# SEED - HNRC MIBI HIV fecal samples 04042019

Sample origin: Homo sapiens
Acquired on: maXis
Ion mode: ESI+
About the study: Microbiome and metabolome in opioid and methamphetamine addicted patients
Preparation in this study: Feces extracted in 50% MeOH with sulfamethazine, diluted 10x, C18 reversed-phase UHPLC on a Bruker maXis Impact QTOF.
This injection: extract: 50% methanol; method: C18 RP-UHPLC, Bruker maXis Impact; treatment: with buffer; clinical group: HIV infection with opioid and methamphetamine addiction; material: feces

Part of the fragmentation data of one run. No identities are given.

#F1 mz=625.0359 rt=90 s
strong (>30%): 622.029
medium (5-30%): 540.007 623.032
weak (<5%): 393.971 475.995 477.989 558.017

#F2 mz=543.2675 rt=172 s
strong (>30%): 110.072 279.134
medium (5-30%): 70.066 195.088 237.135 280.138 324.132 336.204 393.224 439.158 482.201 510.192
weak (<5%): 72.081 166.061 233.126 302.094 337.208 522.269

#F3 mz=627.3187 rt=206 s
strong (>30%): 624.034 627.318
medium (5-30%): 120.080 129.101 169.134 217.136 542.011 560.019 625.031
weak (<5%): 86.097 110.075 124.110 316.189 473.278 544.704 623.022

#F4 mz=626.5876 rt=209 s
strong (>30%): 623.033 624.034
medium (5-30%): 478.992 541.009 542.012
weak (<5%): 217.135 331.957 393.973 413.977 415.983 456.996 457.986 476.995 477.995 540.009 559.015 622.026 625.041

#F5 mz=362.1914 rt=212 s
strong (>30%): 361.233 362.190 362.691

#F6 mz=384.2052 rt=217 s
strong (>30%): 384.202
medium (5-30%): 89.057 133.086

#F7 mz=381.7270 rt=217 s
strong (>30%): 89.058 133.085

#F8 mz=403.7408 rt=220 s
strong (>30%): 89.061 133.087 144.077 233.072
medium (5-30%): 189.044 277.094 381.192

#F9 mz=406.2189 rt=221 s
strong (>30%): 148.088 200.038 228.069
medium (5-30%): 89.061 129.102 130.107 133.087 147.078 229.075 271.110 406.219

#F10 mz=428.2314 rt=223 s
strong (>30%): 428.232
medium (5-30%): 89.060 133.088 144.078 177.112
weak (<5%): 129.104 363.077 425.223 425.725

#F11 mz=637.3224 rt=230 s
strong (>30%): 343.165 344.174 637.324
medium (5-30%): 345.177 469.257 470.262 512.241
weak (<5%): 346.182 468.250 513.241

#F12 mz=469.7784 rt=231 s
strong (>30%): 89.059 133.084 344.174 345.175
medium (5-30%): 129.106 285.167 468.254

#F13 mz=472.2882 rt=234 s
strong (>30%): 345.181
medium (5-30%): 83.086 89.060 126.090 166.088 180.100 344.174 346.184 470.266
weak (<5%): 124.076 133.087 285.158 286.167 303.173

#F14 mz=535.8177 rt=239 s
strong (>30%): 89.060 120.083 133.086 159.091 177.116 215.141 269.161

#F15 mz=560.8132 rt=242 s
strong (>30%): 560.810
medium (5-30%): 86.096 89.061 110.071 120.080 129.103 133.084 159.095 166.096 177.112 178.114 188.104

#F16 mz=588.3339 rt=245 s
strong (>30%): 343.166 344.173 468.250
medium (5-30%): 173.128 345.181 466.234 469.258 470.262
weak (<5%): 84.081 89.060 120.080 129.101 133.087 174.130 199.107 227.104 467.241 558.022

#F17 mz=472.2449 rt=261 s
strong (>30%): 287.139 347.161 348.163 412.225 469.242 472.243
medium (5-30%): 126.091 166.085 180.101 269.130 288.142 302.142 329.151 330.136 331.140 346.155 413.228 470.246

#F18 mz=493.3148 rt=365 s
strong (>30%): 493.314
medium (5-30%): 104.106 184.074

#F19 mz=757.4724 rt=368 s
strong (>30%): 757.471
weak (<5%): 177.112

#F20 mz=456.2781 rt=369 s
strong (>30%): 456.278
medium (5-30%): 89.061 133.088 147.082 393.220 421.228 437.245
weak (<5%): 177.117 191.110 259.212 261.134 305.164 349.189 377.199 451.241 452.246 453.268 453.769

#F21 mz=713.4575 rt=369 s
strong (>30%): 713.458
weak (<5%): 133.089 144.079 566.345 569.324 676.413 676.919 677.430

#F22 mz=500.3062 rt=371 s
strong (>30%): 500.305
medium (5-30%): 89.061 133.088 147.083 437.242 481.271
weak (<5%): 144.080 177.117 259.211 287.153 305.161 349.190 393.216 421.228 451.242 495.266 497.296 497.796

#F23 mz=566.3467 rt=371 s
strong (>30%): 566.345
medium (5-30%): 133.088
weak (<5%): 89.062 144.079 147.083 166.092 177.115 188.105 259.214 305.165 393.217 437.242 481.271 495.264 525.297 539.290 563.333 563.838

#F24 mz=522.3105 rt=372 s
strong (>30%): 522.309
medium (5-30%): 89.060 133.086
weak (<5%): 124.081 144.078 147.079 166.088 177.111 184.075 188.104 191.107 316.188 349.177 393.205 437.235 481.258 495.256 519.801

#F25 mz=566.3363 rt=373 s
strong (>30%): 294.204 566.336
medium (5-30%): 295.208
weak (<5%): 177.113 525.290

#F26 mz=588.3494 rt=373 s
strong (>30%): 316.186 588.349
medium (5-30%): 317.189
weak (<5%): 89.060 133.086 177.113 318.195

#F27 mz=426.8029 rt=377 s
strong (>30%): 90.055 266.179 284.190 310.169 328.180
medium (5-30%): 223.137 225.152 241.147 259.160 267.184 272.220 285.193 302.200 311.172 329.183 399.217
weak (<5%): 243.164 303.208

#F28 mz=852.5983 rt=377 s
strong (>30%): 316.186 581.383 582.386
medium (5-30%): 310.170 328.181 399.217 583.389
weak (<5%): 254.212 266.179 272.223 284.190 311.173 329.184 493.405 537.394 538.397 757.469

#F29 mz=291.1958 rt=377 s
strong (>30%): 266.179 284.190
medium (5-30%): 81.995 128.001 217.049 223.138 225.152 241.148 243.161 259.155 264.162 267.182 285.194
weak (<5%): 84.961 112.037 239.134 254.217 282.178

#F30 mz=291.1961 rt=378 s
strong (>30%): 266.179 284.190
medium (5-30%): 81.997 95.086 128.003 142.992 146.010 217.052 223.137 225.150 239.133 241.148 243.166 254.212 259.157 267.180 282.174 285.194

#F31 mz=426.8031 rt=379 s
strong (>30%): 266.180 284.190 310.169 328.179
medium (5-30%): 90.055 95.088 223.137 225.154 241.148 243.165 259.158 267.185 272.225 285.193 302.201 311.173 329.181 399.216

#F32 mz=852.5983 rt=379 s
strong (>30%): 316.187 581.383 582.387
medium (5-30%): 310.169 328.180 399.218 537.392 583.393 757.473
weak (<5%): 254.213 266.182 272.221 311.126 311.173 329.183 400.222 493.407 758.475

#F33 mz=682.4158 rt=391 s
strong (>30%): 682.414
medium (5-30%): 679.422

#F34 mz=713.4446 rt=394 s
strong (>30%): 713.445

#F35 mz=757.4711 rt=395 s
strong (>30%): 757.472

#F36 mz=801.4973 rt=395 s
strong (>30%): 801.497

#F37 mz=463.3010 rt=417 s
strong (>30%): 463.304
medium (5-30%): 419.258
weak (<5%): 147.121 149.094 420.254

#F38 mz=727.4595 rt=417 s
strong (>30%): 727.460
weak (<5%): 727.304

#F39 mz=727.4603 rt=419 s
strong (>30%): 727.461
weak (<5%): 344.215

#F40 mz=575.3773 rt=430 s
strong (>30%): 575.376
medium (5-30%): 343.221 517.374
weak (<5%): 278.216

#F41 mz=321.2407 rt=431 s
strong (>30%): 321.240

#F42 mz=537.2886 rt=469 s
strong (>30%): 509.294 537.285
medium (5-30%): 437.274 438.271 497.278 510.293 522.261
weak (<5%): 128.952 145.088 422.242 441.219 449.239 498.283 511.299

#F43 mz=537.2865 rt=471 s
strong (>30%): 497.282 509.292 537.287
medium (5-30%): 437.272 498.286 510.292 511.294 522.264
weak (<5%): 135.079

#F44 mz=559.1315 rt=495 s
strong (>30%): 559.132
medium (5-30%): 283.050 301.212 357.069
weak (<5%): 223.064 224.064 225.050 266.998 268.006 268.998 281.051 282.050 286.011 287.009 301.064 355.073 356.069 358.067

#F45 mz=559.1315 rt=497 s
strong (>30%): 559.133
medium (5-30%): 223.063 225.060 282.052 301.209 357.063 557.453
weak (<5%): 73.047 128.954 185.991 266.999 281.053 283.045 299.062 355.066 356.073 358.072 557.252

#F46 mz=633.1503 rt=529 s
strong (>30%): 633.150
medium (5-30%): 223.063 355.073 356.074 357.069
weak (<5%): 73.047 207.031 225.062 267.000 268.997 281.052 282.052 283.048 329.244 343.021 358.065 361.027 373.104

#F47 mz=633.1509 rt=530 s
strong (>30%): 633.149
medium (5-30%): 223.065 355.071 356.072 357.067
weak (<5%): 73.048 207.031 224.064 225.064 267.000 268.994 282.050 283.049 287.011 299.069 343.019 358.070 373.100

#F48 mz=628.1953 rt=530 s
strong (>30%): 223.064 355.071 356.071
medium (5-30%): 207.033 224.063 225.044 266.999 267.999 281.051 282.054 285.011 299.061 341.017 357.066 359.028 371.102 429.087 625.394

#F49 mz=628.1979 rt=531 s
strong (>30%): 223.063 266.997 281.051 355.071 356.072
medium (5-30%): 207.034 224.066 225.043 282.054 283.053 285.010 299.062 341.018 357.069 359.029 371.101 625.392 626.404

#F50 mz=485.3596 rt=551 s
strong (>30%): 485.360
medium (5-30%): 82.945 184.886 483.343

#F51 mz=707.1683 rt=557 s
strong (>30%): 707.168
medium (5-30%): 356.071 357.068
weak (<5%): 223.064 267.002 281.050 283.046 286.009 299.069 341.020 343.016 344.011 355.068 358.069 359.032 360.031 373.101 431.084

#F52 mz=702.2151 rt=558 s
strong (>30%): 223.064 281.052 341.019 355.070 356.070 359.030 371.103
medium (5-30%): 73.048 207.032 267.001 282.052 285.010 297.081 299.062 342.021 357.070 429.088 430.087

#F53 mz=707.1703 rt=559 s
strong (>30%): 707.168
medium (5-30%): 343.017 355.072 356.069 357.070
weak (<5%): 164.920 223.063 225.040 227.043 267.001 281.049 283.051 284.815 301.061 358.066 361.033 427.311 506.303

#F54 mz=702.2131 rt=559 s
strong (>30%): 223.065 341.018 355.072
medium (5-30%): 207.031 225.056 266.999 281.052 282.051 285.008 297.081 299.062 356.068 357.068 359.029 371.103 429.082 431.084 445.119

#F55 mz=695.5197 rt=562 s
strong (>30%): 695.523
medium (5-30%): 164.922 693.506
weak (<5%): 216.924

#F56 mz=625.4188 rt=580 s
strong (>30%): 622.029
medium (5-30%): 540.006 623.032
weak (<5%): 393.972 413.976 455.987 475.995 477.991 541.010 558.018

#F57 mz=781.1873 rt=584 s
strong (>30%): 781.188
medium (5-30%): 355.071 356.073 357.068
weak (<5%): 223.063 225.061 266.999 268.997 281.051 282.050 283.052 299.061 341.019 343.017 358.068 372.100 373.105 625.417

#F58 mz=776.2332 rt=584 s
strong (>30%): 281.051 341.019 355.071 371.103
medium (5-30%): 149.045 223.063 225.044 266.998 282.052 285.013 299.062 342.018 356.073 357.068 359.028 372.102 429.088 430.089

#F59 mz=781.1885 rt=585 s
strong (>30%): 781.189
medium (5-30%): 281.054 343.018 355.069 356.071 357.071
weak (<5%): 223.063 224.066 266.999 283.045 299.066 301.060 342.023 371.108 372.098 373.104 429.331 431.084

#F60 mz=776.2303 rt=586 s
strong (>30%): 281.051 299.061 341.020 355.071 356.071 371.100
medium (5-30%): 223.062 266.998 282.051 285.009 300.060 342.022 357.067 359.032 372.107 429.090 429.329 430.090

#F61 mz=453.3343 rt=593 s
strong (>30%): 187.037
medium (5-30%): 184.890 188.042 450.291 453.335

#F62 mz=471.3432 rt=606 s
strong (>30%): 104.992 471.342
medium (5-30%): 184.887 411.316

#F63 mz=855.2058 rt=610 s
strong (>30%): 855.206
medium (5-30%): 223.061 225.042 281.052 283.053 299.070 341.017 343.021 355.071 356.070 357.071 358.070 359.026 371.098 372.100 373.107 429.086 430.093

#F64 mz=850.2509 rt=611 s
strong (>30%): 355.070 356.070 371.102 429.088
medium (5-30%): 147.064 223.066 267.001 281.053 297.083 299.062 341.017 357.068 359.025 360.029 372.105 373.095 430.094 431.088

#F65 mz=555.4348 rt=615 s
strong (>30%): 555.437
medium (5-30%): 80.947 485.362
weak (<5%): 264.266 349.236 552.627

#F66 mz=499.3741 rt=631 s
strong (>30%): 133.024 499.373
medium (5-30%): 184.890 411.325
weak (<5%): 80.950 256.258 269.246

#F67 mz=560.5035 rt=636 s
strong (>30%): 264.270 560.510
medium (5-30%): 195.040 252.270 265.274 282.280 499.374

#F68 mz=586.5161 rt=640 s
strong (>30%): 586.518

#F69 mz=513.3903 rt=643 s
strong (>30%): 147.040 513.391
medium (5-30%): 80.950 90.977 132.986 158.964 184.891 256.262 411.318

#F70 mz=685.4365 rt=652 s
strong (>30%): 685.436

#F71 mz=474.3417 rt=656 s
strong (>30%): 474.341
medium (5-30%): 208.044 209.050
weak (<5%): 90.975 210.057 405.178 471.324 472.338

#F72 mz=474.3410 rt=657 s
strong (>30%): 474.341
medium (5-30%): 208.043 209.050
weak (<5%): 80.950 90.978 210.056 471.324 472.339

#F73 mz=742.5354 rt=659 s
strong (>30%): 742.536
medium (5-30%): 460.281
weak (<5%): 80.948 175.037 216.924 218.914 226.954 461.279

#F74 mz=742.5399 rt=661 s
strong (>30%): 742.536
medium (5-30%): 216.922 460.278 461.291 701.510
weak (<5%): 158.965 740.509
